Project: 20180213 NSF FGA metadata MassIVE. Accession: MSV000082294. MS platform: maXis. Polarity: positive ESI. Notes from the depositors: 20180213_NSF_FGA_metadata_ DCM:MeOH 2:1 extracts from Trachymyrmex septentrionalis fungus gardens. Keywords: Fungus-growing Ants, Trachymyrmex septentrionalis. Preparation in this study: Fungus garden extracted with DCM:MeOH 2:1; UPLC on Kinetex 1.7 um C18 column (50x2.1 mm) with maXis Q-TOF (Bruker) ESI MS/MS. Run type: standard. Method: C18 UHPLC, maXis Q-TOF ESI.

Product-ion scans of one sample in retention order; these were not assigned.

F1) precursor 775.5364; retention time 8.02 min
113.092 ... 97, 161.134 ... 65, 175.153 ... 76, 184.075 ... 999, 185.088 ... 97, 279.149 ... 64, 280.023 ... 60, 292.237 ... 62, 350.271 ... 106, 524.486 ... 81, 575.510 ... 209, 576.503 ... 121, 578.531 ... 68, 589.514 ... 180, 590.515 ... 251, 632.564 ... 64, 760.436 ... 65, 773.346 ... 72

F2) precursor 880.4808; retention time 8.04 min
104.104 ... 138, 107.088 ... 111, 123.085 ... 122, 125.096 ... 123, 231.212 ... 115, 283.023 ... 119, 286.995 ... 160, 305.981 ... 999, 306.212 ... 133, 306.981 ... 276, 327.292 ... 111, 390.297 ... 111, 492.133 ... 116, 522.188 ... 133, 525.163 ... 119, 779.523 ... 113, 781.523 ... 126, 880.474 ... 270

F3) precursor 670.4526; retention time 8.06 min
155.018 ... 121, 167.926 ... 81, 171.014 ... 89, 234.227 ... 104, 237.099 ... 111, 239.237 ... 107, 263.081 ... 115, 319.131 ... 115, 335.181 ... 100, 460.964 ... 81, 539.999 ... 81, 575.466 ... 85, 575.505 ... 76, 607.102 ... 90, 622.025 ... 999, 623.035 ... 393, 668.558 ... 81, 670.447 ... 305

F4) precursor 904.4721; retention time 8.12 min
181.162 ... 108, 184.069 ... 149, 249.897 ... 120, 260.920 ... 106, 283.997 ... 156, 289.996 ... 208, 305.979 ... 999, 306.980 ... 230, 307.985 ... 145, 467.254 ... 99, 504.338 ... 117, 557.269 ... 139, 575.500 ... 126, 603.239 ... 102, 758.515 ... 115, 761.470 ... 141, 821.554 ... 105, 904.470 ... 248

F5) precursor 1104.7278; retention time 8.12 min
184.074 ... 96, 248.127 ... 94, 300.294 ... 137, 532.254 ... 94, 600.068 ... 100, 605.570 ... 83, 673.892 ... 86, 680.652 ... 210, 682.631 ... 999, 683.629 ... 435, 685.640 ... 121, 747.491 ... 221, 842.714 ... 83, 844.514 ... 82, 851.324 ... 91, 924.623 ... 87, 940.641 ... 85, 1013.538 ... 91

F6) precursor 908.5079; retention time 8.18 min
222.084 ... 103, 251.187 ... 111, 279.000 ... 94, 284.813 ... 89, 305.945 ... 153, 305.981 ... 999, 306.055 ... 112, 306.981 ... 286, 307.981 ... 119, 308.011 ... 99, 415.225 ... 105, 518.182 ... 110, 552.198 ... 94, 564.998 ... 88, 760.965 ... 93, 787.392 ... 134, 789.568 ... 95, 906.492 ... 307

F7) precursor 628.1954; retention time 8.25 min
223.065 ... 587, 224.067 ... 161, 225.041 ... 156, 226.047 ... 222, 266.995 ... 129, 281.052 ... 323, 285.014 ... 385, 287.004 ... 137, 297.087 ... 289, 299.057 ... 576, 300.071 ... 153, 339.044 ... 113, 355.069 ... 999, 356.072 ... 650, 357.069 ... 168, 359.042 ... 258, 360.034 ... 175, 371.101 ... 166

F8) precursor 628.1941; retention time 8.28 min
137.010 ... 125, 223.061 ... 411, 224.904 ... 179, 225.042 ... 176, 225.068 ... 128, 268.998 ... 159, 281.051 ... 229, 285.078 ... 126, 297.082 ... 139, 299.069 ... 165, 299.306 ... 131, 303.039 ... 166, 355.068 ... 999, 356.071 ... 234, 357.055 ... 263, 359.022 ... 211, 372.118 ... 126, 625.031 ... 197

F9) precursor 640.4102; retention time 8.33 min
113.130 ... 129, 153.013 ... 141, 256.875 ... 123, 282.277 ... 139, 284.276 ... 97, 285.809 ... 113, 362.167 ... 64, 391.295 ... 77, 392.337 ... 75, 455.749 ... 88, 466.956 ... 93, 541.528 ... 114, 596.428 ... 48, 606.185 ... 95, 619.985 ... 130, 637.458 ... 107, 638.587 ... 116, 640.408 ... 999

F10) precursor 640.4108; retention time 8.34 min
153.007 ... 583, 171.020 ... 718, 196.994 ... 645, 203.141 ... 541, 297.282 ... 655, 371.176 ... 999, 391.299 ... 832, 409.291 ... 707, 424.828 ... 676, 485.408 ... 822, 511.165 ... 676, 524.471 ... 707, 526.114 ... 552, 539.451 ... 395, 547.732 ... 364, 625.572 ... 604, 629.519 ... 271, 637.574 ... 738

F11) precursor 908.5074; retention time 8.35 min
95.084 ... 58, 146.983 ... 110, 279.967 ... 54, 283.018 ... 67, 303.991 ... 106, 305.983 ... 999, 306.985 ... 234, 327.143 ... 53, 481.094 ... 72, 481.245 ... 71, 598.489 ... 77, 604.527 ... 65, 612.871 ... 73, 626.253 ... 58, 716.310 ... 53, 905.500 ... 97, 906.495 ... 86, 908.507 ... 99

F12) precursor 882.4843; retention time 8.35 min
123.115 ... 109, 146.911 ... 137, 184.068 ... 188, 268.000 ... 119, 283.018 ... 293, 284.003 ... 174, 286.986 ... 108, 289.975 ... 113, 305.978 ... 999, 306.980 ... 276, 435.263 ... 128, 439.203 ... 107, 443.257 ... 127, 484.160 ... 101, 603.526 ... 184, 880.451 ... 177, 880.490 ... 190, 882.490 ... 236

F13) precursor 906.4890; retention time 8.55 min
101.100 ... 50, 184.071 ... 60, 190.902 ... 64, 283.029 ... 64, 293.209 ... 49, 303.992 ... 87, 304.950 ... 53, 305.981 ... 999, 306.987 ... 146, 307.980 ... 55, 311.084 ... 64, 326.978 ... 52, 339.871 ... 62, 395.140 ... 54, 413.061 ... 61, 626.229 ... 50, 842.396 ... 54, 906.479 ... 131

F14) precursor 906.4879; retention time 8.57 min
283.024 ... 124, 289.979 ... 107, 303.986 ... 87, 305.977 ... 999, 306.945 ... 74, 306.980 ... 323, 307.997 ... 91, 339.287 ... 84, 360.334 ... 106, 437.199 ... 72, 602.525 ... 88, 603.531 ... 66, 603.663 ... 83, 627.536 ... 69, 760.471 ... 78, 785.402 ... 118, 807.613 ... 82, 906.486 ... 124

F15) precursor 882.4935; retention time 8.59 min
146.939 ... 190, 184.073 ... 343, 194.080 ... 188, 283.019 ... 559, 284.003 ... 364, 305.980 ... 999, 306.980 ... 289, 331.031 ... 182, 467.121 ... 209, 490.142 ... 256, 496.150 ... 168, 525.169 ... 190, 530.244 ... 174, 546.186 ... 174, 591.531 ... 191, 761.376 ... 170, 878.732 ... 172, 882.489 ... 170

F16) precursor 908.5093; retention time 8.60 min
145.140 ... 57, 145.998 ... 61, 190.905 ... 48, 190.974 ... 61, 202.116 ... 52, 305.982 ... 999, 306.980 ... 104, 307.975 ... 76, 481.237 ... 46, 485.264 ... 61, 528.108 ... 62, 535.174 ... 51, 575.488 ... 50, 599.504 ... 99, 604.522 ... 77, 631.478 ... 47, 739.514 ... 50, 906.494 ... 146

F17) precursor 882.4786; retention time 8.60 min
105.115 ... 155, 161.140 ... 139, 261.957 ... 114, 265.996 ... 120, 283.021 ... 510, 284.002 ... 143, 299.154 ... 126, 305.984 ... 999, 306.981 ... 180, 312.038 ... 148, 351.128 ... 130, 451.274 ... 118, 499.153 ... 124, 547.633 ... 118, 745.390 ... 124, 879.758 ... 157, 880.803 ... 115, 882.476 ... 182

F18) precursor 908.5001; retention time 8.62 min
184.073 ... 68, 284.011 ... 68, 284.818 ... 69, 303.987 ... 76, 305.982 ... 999, 307.095 ... 69, 328.151 ... 65, 360.082 ... 62, 575.501 ... 92, 603.531 ... 67, 619.529 ... 68, 639.497 ... 60, 656.191 ... 58, 759.483 ... 71, 764.523 ... 58, 802.359 ... 62, 802.533 ... 61, 908.488 ... 363

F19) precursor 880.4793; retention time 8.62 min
105.071 ... 165, 125.105 ... 146, 245.189 ... 126, 257.961 ... 160, 263.237 ... 129, 283.019 ... 126, 284.000 ... 154, 305.984 ... 999, 306.972 ... 212, 324.002 ... 145, 372.342 ... 172, 424.354 ... 128, 426.135 ... 125, 490.132 ... 272, 603.531 ... 245, 647.874 ... 132, 698.457 ... 166, 880.479 ... 406

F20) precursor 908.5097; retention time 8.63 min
137.132 ... 74, 200.963 ... 71, 262.135 ... 60, 276.249 ... 83, 305.981 ... 999, 306.983 ... 249, 515.257 ... 73, 525.834 ... 62, 572.340 ... 72, 578.529 ... 60, 587.263 ... 59, 629.465 ... 67, 637.481 ... 76, 651.547 ... 134, 802.406 ... 60, 905.475 ... 74, 906.589 ... 58, 908.502 ... 154

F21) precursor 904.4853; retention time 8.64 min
120.969 ... 200, 184.073 ... 163, 283.997 ... 295, 284.980 ... 165, 305.976 ... 999, 306.975 ... 144, 308.000 ... 140, 352.046 ... 169, 402.024 ... 174, 502.340 ... 140, 517.175 ... 142, 543.028 ... 163, 598.487 ... 144, 601.537 ... 249, 734.147 ... 140, 817.389 ... 144, 836.929 ... 172, 904.476 ... 188

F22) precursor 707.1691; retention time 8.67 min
107.049 ... 58, 184.071 ... 83, 185.073 ... 56, 223.069 ... 101, 224.070 ... 77, 225.062 ... 55, 264.278 ... 60, 300.071 ... 74, 342.022 ... 60, 355.071 ... 96, 356.075 ... 80, 357.077 ... 117, 361.037 ... 53, 373.119 ... 66, 395.355 ... 55, 447.121 ... 55, 622.027 ... 55, 707.170 ... 999

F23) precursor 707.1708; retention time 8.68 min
167.057 ... 34, 223.063 ... 77, 225.046 ... 50, 283.061 ... 36, 285.007 ... 56, 287.009 ... 47, 299.091 ... 34, 301.051 ... 31, 303.055 ... 37, 343.018 ... 54, 355.070 ... 91, 356.075 ... 38, 357.065 ... 89, 358.073 ... 53, 360.025 ... 34, 361.025 ... 47, 374.105 ... 49, 707.172 ... 999

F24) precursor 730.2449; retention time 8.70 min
123.116 ... 52, 184.073 ... 999, 184.106 ... 31, 185.076 ... 58, 190.897 ... 36, 195.013 ... 30, 197.229 ... 39, 309.324 ... 30, 450.320 ... 43, 575.503 ... 97, 587.538 ... 37, 589.095 ... 38, 589.558 ... 642, 590.567 ... 177, 591.568 ... 56, 592.548 ... 54, 727.989 ... 55, 728.679 ... 32

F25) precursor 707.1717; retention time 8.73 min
223.060 ... 152, 225.040 ... 135, 268.982 ... 152, 290.143 ... 98, 292.257 ... 137, 301.065 ... 125, 355.079 ... 148, 361.053 ... 200, 381.155 ... 114, 431.089 ... 175, 531.499 ... 148, 549.289 ... 110, 553.283 ... 112, 553.509 ... 123, 590.518 ... 143, 611.470 ... 99, 704.482 ... 101, 707.167 ... 999

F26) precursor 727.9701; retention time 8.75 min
137.133 ... 87, 151.124 ... 88, 159.139 ... 85, 184.074 ... 693, 225.071 ... 76, 263.240 ... 154, 309.327 ... 77, 315.255 ... 104, 397.384 ... 96, 486.721 ... 71, 542.098 ... 85, 561.480 ... 85, 563.510 ... 90, 587.559 ... 137, 589.432 ... 133, 589.554 ... 999, 589.631 ... 80, 590.554 ... 580

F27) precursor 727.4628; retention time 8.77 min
139.075 ... 103, 151.119 ... 99, 184.053 ... 142, 184.074 ... 507, 185.072 ... 102, 294.125 ... 134, 314.029 ... 97, 337.174 ... 98, 399.239 ... 129, 468.339 ... 117, 587.534 ... 107, 587.583 ... 97, 589.554 ... 999, 590.561 ... 360, 590.645 ... 107, 711.501 ... 110, 725.443 ... 98, 727.465 ... 417

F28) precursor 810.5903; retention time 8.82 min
109.065 ... 101, 111.115 ... 142, 146.986 ... 144, 147.980 ... 99, 161.130 ... 123, 184.073 ... 999, 185.087 ... 114, 235.989 ... 92, 265.252 ... 95, 338.111 ... 104, 575.497 ... 170, 603.684 ... 101, 605.542 ... 153, 625.534 ... 97, 643.997 ... 92, 749.480 ... 105, 808.564 ... 171, 810.591 ... 221

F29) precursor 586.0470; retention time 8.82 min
162.908 ... 146, 215.045 ... 161, 287.137 ... 172, 309.006 ... 127, 309.161 ... 179, 363.972 ... 127, 375.923 ... 123, 413.972 ... 129, 418.999 ... 157, 452.371 ... 127, 455.984 ... 401, 475.978 ... 140, 476.007 ... 129, 558.014 ... 999, 559.018 ... 136, 560.030 ... 194, 565.487 ... 125, 586.054 ... 263

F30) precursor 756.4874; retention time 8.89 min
149.133 ... 34, 151.150 ... 30, 183.826 ... 31, 184.074 ... 999, 184.150 ... 42, 186.109 ... 29, 223.108 ... 38, 337.279 ... 32, 561.487 ... 43, 563.514 ... 30, 575.503 ... 261, 613.554 ... 76, 615.567 ... 38, 712.508 ... 30, 722.052 ... 27, 738.491 ... 34, 749.351 ... 29, 756.498 ... 186

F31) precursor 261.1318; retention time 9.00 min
137.086 ... 109, 189.109 ... 103, 210.884 ... 61, 216.122 ... 70, 217.119 ... 82, 261.133 ... 999

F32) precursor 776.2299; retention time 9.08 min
184.074 ... 489, 223.065 ... 371, 225.059 ... 97, 281.048 ... 104, 285.011 ... 225, 297.081 ... 124, 299.063 ... 473, 341.017 ... 226, 355.070 ... 999, 356.073 ... 222, 357.066 ... 177, 359.027 ... 323, 360.027 ... 129, 371.103 ... 136, 372.105 ... 87, 429.090 ... 91, 430.089 ... 81, 445.115 ... 104

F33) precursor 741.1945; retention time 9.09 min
149.047 ... 559, 167.056 ... 329, 168.056 ... 162, 207.034 ... 234, 221.084 ... 202, 225.043 ... 276, 239.095 ... 351, 281.050 ... 795, 285.014 ... 272, 299.063 ... 999, 300.060 ... 236, 341.020 ... 643, 342.025 ... 221, 355.067 ... 248, 356.068 ... 174, 359.028 ... 483, 360.029 ... 185, 415.035 ... 541

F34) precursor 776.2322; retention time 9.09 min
149.045 ... 136, 184.073 ... 561, 223.062 ... 235, 224.072 ... 120, 267.000 ... 115, 281.050 ... 348, 285.010 ... 135, 297.079 ... 120, 299.066 ... 370, 341.018 ... 319, 355.070 ... 999, 356.067 ... 157, 359.028 ... 267, 360.030 ... 107, 371.103 ... 227, 415.040 ... 117, 429.095 ... 146, 575.506 ... 138

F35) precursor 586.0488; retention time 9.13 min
125.990 ... 145, 171.048 ... 151, 228.991 ... 111, 265.938 ... 138, 269.921 ... 101, 290.926 ... 106, 311.948 ... 98, 355.734 ... 126, 400.231 ... 108, 406.922 ... 96, 413.980 ... 128, 455.997 ... 148, 504.045 ... 111, 531.480 ... 98, 558.027 ... 999, 559.031 ... 105, 583.278 ... 150, 586.045 ... 283

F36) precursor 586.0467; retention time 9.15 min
112.079 ... 161, 125.995 ... 199, 154.108 ... 199, 217.126 ... 170, 290.922 ... 150, 311.305 ... 144, 343.148 ... 155, 353.971 ... 206, 413.973 ... 161, 455.992 ... 377, 475.994 ... 479, 496.481 ... 163, 503.039 ... 221, 508.032 ... 176, 558.021 ... 999, 558.089 ... 159, 583.482 ... 180, 586.049 ... 178

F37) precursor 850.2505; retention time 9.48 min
207.028 ... 107, 223.067 ... 178, 224.065 ... 129, 225.042 ... 106, 239.099 ... 86, 267.002 ... 111, 281.051 ... 161, 285.008 ... 189, 299.064 ... 231, 341.020 ... 89, 355.072 ... 999, 356.072 ... 342, 357.066 ... 137, 359.029 ... 251, 360.031 ... 190, 371.102 ... 410, 416.040 ... 113, 429.090 ... 333

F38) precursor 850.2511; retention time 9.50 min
167.056 ... 127, 223.063 ... 258, 267.000 ... 87, 281.049 ... 143, 285.009 ... 198, 299.064 ... 200, 300.067 ... 74, 341.015 ... 148, 355.073 ... 999, 356.069 ... 326, 357.067 ... 251, 359.031 ... 206, 360.030 ... 109, 371.104 ... 263, 374.111 ... 82, 415.040 ... 112, 429.087 ... 212, 445.116 ... 98

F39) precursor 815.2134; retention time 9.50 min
149.043 ... 220, 167.056 ... 175, 221.087 ... 154, 225.046 ... 302, 239.095 ... 619, 267.002 ... 151, 281.053 ... 236, 285.010 ... 161, 299.063 ... 412, 300.063 ... 231, 326.962 ... 139, 341.015 ... 256, 344.980 ... 171, 355.070 ... 999, 356.072 ... 339, 357.070 ... 367, 400.986 ... 161, 415.037 ... 191

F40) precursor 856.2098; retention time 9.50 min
223.065 ... 123, 225.066 ... 67, 226.040 ... 72, 239.090 ... 58, 268.992 ... 78, 287.007 ... 90, 297.081 ... 95, 299.062 ... 57, 355.073 ... 314, 355.133 ... 61, 356.070 ... 127, 357.069 ... 367, 358.068 ... 87, 359.023 ... 61, 360.029 ... 80, 430.083 ... 60, 431.089 ... 136, 856.203 ... 999

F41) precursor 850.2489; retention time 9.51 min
167.057 ... 78, 223.065 ... 223, 225.036 ... 63, 281.054 ... 130, 285.008 ... 90, 286.008 ... 51, 299.066 ... 210, 303.027 ... 52, 341.012 ... 98, 355.070 ... 999, 356.069 ... 170, 357.071 ... 170, 359.027 ... 191, 371.102 ... 411, 373.102 ... 56, 429.087 ... 220, 431.102 ... 71, 503.112 ... 59

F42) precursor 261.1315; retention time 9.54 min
114.117 ... 94, 127.975 ... 113, 167.065 ... 117, 185.045 ... 157, 194.864 ... 109, 202.872 ... 82, 214.027 ... 133, 243.131 ... 133, 261.128 ... 999

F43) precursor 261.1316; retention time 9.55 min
135.052 ... 75, 138.105 ... 82, 158.078 ... 65, 167.070 ... 82, 190.883 ... 69, 192.120 ... 89, 200.874 ... 106, 201.100 ... 97, 208.881 ... 91, 219.147 ... 30, 236.883 ... 104, 249.918 ... 81, 259.120 ... 60, 261.129 ... 999

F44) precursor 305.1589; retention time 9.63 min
203.860 ... 146, 205.135 ... 115, 205.170 ... 55, 223.139 ... 146, 235.901 ... 117, 245.886 ... 93, 297.050 ... 117, 303.142 ... 137, 305.157 ... 999

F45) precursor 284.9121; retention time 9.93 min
115.965 ... 595, 116.998 ... 205, 117.964 ... 246, 157.051 ... 197, 174.864 ... 323, 192.844 ... 238, 192.872 ... 603, 202.875 ... 845, 210.881 ... 360, 212.873 ... 272, 215.889 ... 355, 222.875 ... 248, 228.897 ... 999, 230.864 ... 863, 233.896 ... 416, 235.898 ... 550, 238.876 ... 235, 243.888 ... 272

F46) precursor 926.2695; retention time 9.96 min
223.063 ... 118, 225.044 ... 104, 281.049 ... 170, 285.008 ... 183, 286.008 ... 94, 299.063 ... 358, 300.064 ... 138, 341.015 ... 224, 355.069 ... 999, 356.069 ... 527, 357.068 ... 409, 359.029 ... 310, 371.101 ... 352, 372.099 ... 145, 373.094 ... 180, 415.032 ... 130, 429.087 ... 360, 430.077 ... 133

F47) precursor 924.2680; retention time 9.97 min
223.065 ... 145, 225.046 ... 109, 266.997 ... 136, 281.052 ... 175, 285.010 ... 193, 297.082 ... 108, 299.060 ... 227, 341.020 ... 164, 355.069 ... 999, 356.072 ... 350, 357.066 ... 189, 359.028 ... 338, 360.032 ... 112, 371.099 ... 174, 372.108 ... 91, 429.087 ... 156, 430.091 ... 133, 445.117 ... 106

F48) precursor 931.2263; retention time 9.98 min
224.068 ... 55, 287.010 ... 70, 299.062 ... 117, 355.070 ... 62, 356.069 ... 89, 357.070 ... 54, 358.069 ... 80, 361.023 ... 80, 371.096 ... 87, 374.097 ... 56, 376.097 ... 82, 418.041 ... 58, 429.094 ... 68, 430.104 ... 64, 431.085 ... 62, 432.094 ... 95, 447.122 ... 59, 929.227 ... 999

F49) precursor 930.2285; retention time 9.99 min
172.023 ... 179, 227.044 ... 371, 234.821 ... 209, 239.094 ... 228, 283.044 ... 188, 342.005 ... 179, 355.071 ... 940, 356.081 ... 400, 357.065 ... 308, 358.071 ... 397, 361.032 ... 188, 373.097 ... 465, 430.099 ... 251, 445.119 ... 178, 505.096 ... 185, 575.498 ... 193, 589.998 ... 223, 930.230 ... 999

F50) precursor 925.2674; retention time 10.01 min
223.063 ... 307, 266.999 ... 145, 281.053 ... 164, 285.008 ... 213, 299.060 ... 218, 299.083 ... 166, 300.065 ... 105, 341.017 ... 191, 355.070 ... 999, 356.071 ... 218, 357.069 ... 138, 359.028 ... 413, 361.026 ... 174, 371.106 ... 392, 373.120 ... 160, 396.356 ... 112, 429.090 ... 309, 504.125 ... 138

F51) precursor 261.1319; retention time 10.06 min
116.971 ... 138, 123.089 ... 225, 126.967 ... 106, 136.076 ... 140, 164.085 ... 100, 184.099 ... 119, 194.020 ... 50, 201.875 ... 134, 202.863 ... 166, 210.879 ... 158, 212.876 ... 85, 218.158 ... 113, 230.126 ... 98, 261.131 ... 999

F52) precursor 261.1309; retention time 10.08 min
116.970 ... 99, 135.974 ... 104, 169.077 ... 117, 184.104 ... 76, 186.045 ... 85, 203.850 ... 90, 208.881 ... 99, 219.952 ... 72, 221.980 ... 82, 230.788 ... 87, 236.878 ... 120, 252.914 ... 73, 261.132 ... 999

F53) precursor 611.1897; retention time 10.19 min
115.963 ... 140, 149.042 ... 214, 221.084 ... 455, 239.095 ... 196, 281.059 ... 283, 285.013 ... 396, 291.124 ... 164, 311.312 ... 158, 316.202 ... 146, 355.062 ... 320, 357.077 ... 180, 358.075 ... 164, 359.075 ... 131, 400.992 ... 269, 416.035 ... 150, 419.242 ... 237, 489.065 ... 152, 609.347 ... 999

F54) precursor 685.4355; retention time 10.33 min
227.022 ... 114, 229.029 ... 74, 303.151 ... 76, 437.235 ... 68, 455.063 ... 93, 525.043 ... 95, 528.355 ... 68, 529.213 ... 94, 554.274 ... 75, 563.501 ... 90, 579.378 ... 79, 617.500 ... 71, 621.403 ... 65, 668.036 ... 77, 681.273 ... 67, 682.256 ... 133, 683.286 ... 86, 685.445 ... 999

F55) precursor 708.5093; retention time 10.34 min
120.970 ... 186, 486.064 ... 150, 495.264 ... 999, 496.274 ... 425, 497.270 ... 170, 551.325 ... 853, 552.329 ... 195, 559.355 ... 157, 601.838 ... 110, 607.379 ... 735, 608.390 ... 331, 609.345 ... 158, 609.387 ... 167, 612.484 ... 146, 627.938 ... 147, 663.452 ... 726, 664.473 ... 118, 669.024 ... 121

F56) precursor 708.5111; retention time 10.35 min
122.101 ... 58, 439.200 ... 299, 440.215 ... 129, 495.268 ... 908, 496.238 ... 122, 496.272 ... 448, 497.271 ... 100, 551.329 ... 836, 552.336 ... 286, 553.330 ... 100, 583.290 ... 68, 607.392 ... 999, 608.390 ... 354, 609.373 ... 67, 611.502 ... 67, 663.450 ... 295, 664.452 ... 185, 665.454 ... 127

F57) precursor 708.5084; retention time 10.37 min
439.197 ... 268, 440.213 ... 73, 442.208 ... 43, 495.152 ... 41, 495.264 ... 999, 496.273 ... 402, 497.276 ... 128, 498.288 ... 69, 551.180 ... 43, 551.330 ... 920, 552.331 ... 371, 553.353 ... 43, 607.389 ... 765, 608.393 ... 189, 609.398 ... 182, 663.455 ... 383, 664.453 ... 125, 706.501 ... 53

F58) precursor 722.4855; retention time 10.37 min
121.101 ... 36, 187.007 ... 44, 285.178 ... 51, 413.370 ... 42, 495.267 ... 197, 496.268 ... 93, 504.050 ... 42, 549.215 ... 57, 551.320 ... 101, 552.333 ... 78, 599.531 ... 34, 607.388 ... 169, 608.379 ... 38, 663.443 ... 65, 685.274 ... 36, 685.432 ... 999, 692.471 ... 48, 720.514 ... 47

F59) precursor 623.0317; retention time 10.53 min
269.937 ... 116, 311.954 ... 117, 331.958 ... 102, 351.960 ... 212, 393.979 ... 167, 394.955 ... 105, 413.976 ... 160, 414.973 ... 94, 415.976 ... 92, 455.992 ... 118, 475.992 ... 236, 477.989 ... 331, 478.997 ... 107, 540.005 ... 904, 540.099 ... 93, 541.001 ... 132, 558.020 ... 355, 623.032 ... 999

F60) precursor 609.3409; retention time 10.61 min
121.988 ... 171, 177.036 ... 148, 483.309 ... 129, 525.034 ... 119, 569.030 ... 150, 588.412 ... 127, 606.621 ... 84, 607.272 ... 94, 607.367 ... 68, 609.337 ... 999

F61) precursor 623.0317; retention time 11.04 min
268.987 ... 104, 290.020 ... 112, 290.927 ... 88, 309.955 ... 95, 331.955 ... 81, 333.952 ... 93, 353.950 ... 124, 393.970 ... 288, 413.976 ... 126, 415.971 ... 82, 455.977 ... 162, 477.993 ... 468, 539.939 ... 85, 540.005 ... 726, 541.012 ... 111, 558.016 ... 331, 560.015 ... 93, 623.032 ... 999

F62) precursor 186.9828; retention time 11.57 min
98.961 ... 102, 114.953 ... 129, 116.972 ... 999, 117.975 ... 114, 119.958 ... 91, 119.967 ... 127, 120.974 ... 109, 126.967 ... 191, 127.881 ... 53, 127.967 ... 156, 129.973 ... 174, 131.074 ... 86

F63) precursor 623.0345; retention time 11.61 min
289.951 ... 93, 310.937 ... 61, 351.959 ... 143, 354.944 ... 68, 370.940 ... 66, 393.979 ... 109, 413.967 ... 61, 415.973 ... 104, 456.002 ... 70, 457.982 ... 82, 475.997 ... 157, 477.995 ... 236, 540.005 ... 493, 542.020 ... 83, 558.015 ... 255, 619.361 ... 84, 619.464 ... 79, 623.035 ... 999

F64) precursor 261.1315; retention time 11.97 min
118.969 ... 88, 134.974 ... 33, 162.983 ... 123, 202.870 ... 136, 216.151 ... 50, 259.118 ... 146, 261.134 ... 999

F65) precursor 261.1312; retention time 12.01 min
107.048 ... 102, 181.075 ... 67, 186.052 ... 69, 201.144 ... 68, 202.864 ... 52, 220.871 ... 51, 245.150 ... 179, 261.130 ... 999

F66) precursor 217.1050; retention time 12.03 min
138.099 ... 102, 150.119 ... 146, 159.089 ... 107, 171.090 ... 86, 174.103 ... 213, 176.103 ... 122, 201.106 ... 132, 217.104 ... 999

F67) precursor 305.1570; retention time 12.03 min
127.072 ... 37, 215.862 ... 82, 217.005 ... 61, 223.914 ... 111, 305.159 ... 999

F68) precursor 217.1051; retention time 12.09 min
119.063 ... 134, 128.922 ... 58, 129.971 ... 106, 136.060 ... 56, 162.083 ... 72, 199.110 ... 73, 203.100 ... 49, 215.125 ... 102, 217.106 ... 999

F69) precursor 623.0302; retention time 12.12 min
245.935 ... 90, 316.954 ... 93, 331.962 ... 102, 353.956 ... 103, 354.942 ... 88, 393.971 ... 143, 414.955 ... 85, 415.981 ... 174, 455.985 ... 91, 457.016 ... 85, 475.990 ... 115, 476.015 ... 99, 477.989 ... 289, 540.008 ... 702, 541.013 ... 130, 558.008 ... 121, 619.361 ... 91, 623.037 ... 999

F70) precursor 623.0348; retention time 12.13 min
125.991 ... 52, 245.790 ... 43, 269.937 ... 56, 287.953 ... 44, 289.945 ... 45, 331.954 ... 141, 353.958 ... 44, 393.969 ... 162, 413.972 ... 123, 415.971 ... 69, 455.986 ... 98, 457.973 ... 74, 475.990 ... 130, 477.991 ... 183, 540.006 ... 485, 541.002 ... 67, 558.021 ... 183, 623.028 ... 999

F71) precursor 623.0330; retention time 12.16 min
269.941 ... 78, 289.943 ... 83, 311.938 ... 57, 331.948 ... 133, 393.973 ... 214, 413.983 ... 233, 414.977 ... 57, 415.979 ... 95, 455.987 ... 150, 457.984 ... 109, 476.008 ... 128, 477.989 ... 381, 479.000 ... 56, 540.008 ... 770, 541.009 ... 195, 558.016 ... 208, 559.017 ... 59, 623.032 ... 999

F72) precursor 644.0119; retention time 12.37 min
115.965 ... 141, 171.007 ... 168, 233.071 ... 174, 243.143 ... 159, 300.874 ... 112, 318.835 ... 98, 362.986 ... 134, 367.945 ... 113, 376.941 ... 129, 377.317 ... 109, 378.926 ... 182, 381.978 ... 109, 386.750 ... 93, 485.220 ... 194, 564.764 ... 148, 621.158 ... 159, 621.814 ... 104, 644.003 ... 999

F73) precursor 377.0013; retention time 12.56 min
115.962 ... 999, 133.969 ... 181, 184.989 ... 187, 230.896 ... 247, 248.315 ... 175, 270.020 ... 192, 270.911 ... 175, 271.937 ... 230, 279.943 ... 145, 285.340 ... 232, 286.837 ... 217, 287.834 ... 273, 326.813 ... 149, 331.118 ... 183, 331.180 ... 202, 335.128 ... 149, 354.815 ... 234, 360.850 ... 183

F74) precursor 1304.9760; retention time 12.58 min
246.864 ... 78, 266.905 ... 64, 306.895 ... 46, 465.734 ... 45, 561.011 ... 48, 622.043 ... 60, 664.260 ... 52, 683.970 ... 96, 701.961 ... 999, 702.956 ... 262, 703.954 ... 375, 704.951 ... 63, 711.884 ... 57, 711.957 ... 262, 713.958 ... 236, 851.903 ... 59, 1168.838 ... 64, 1304.961 ... 422
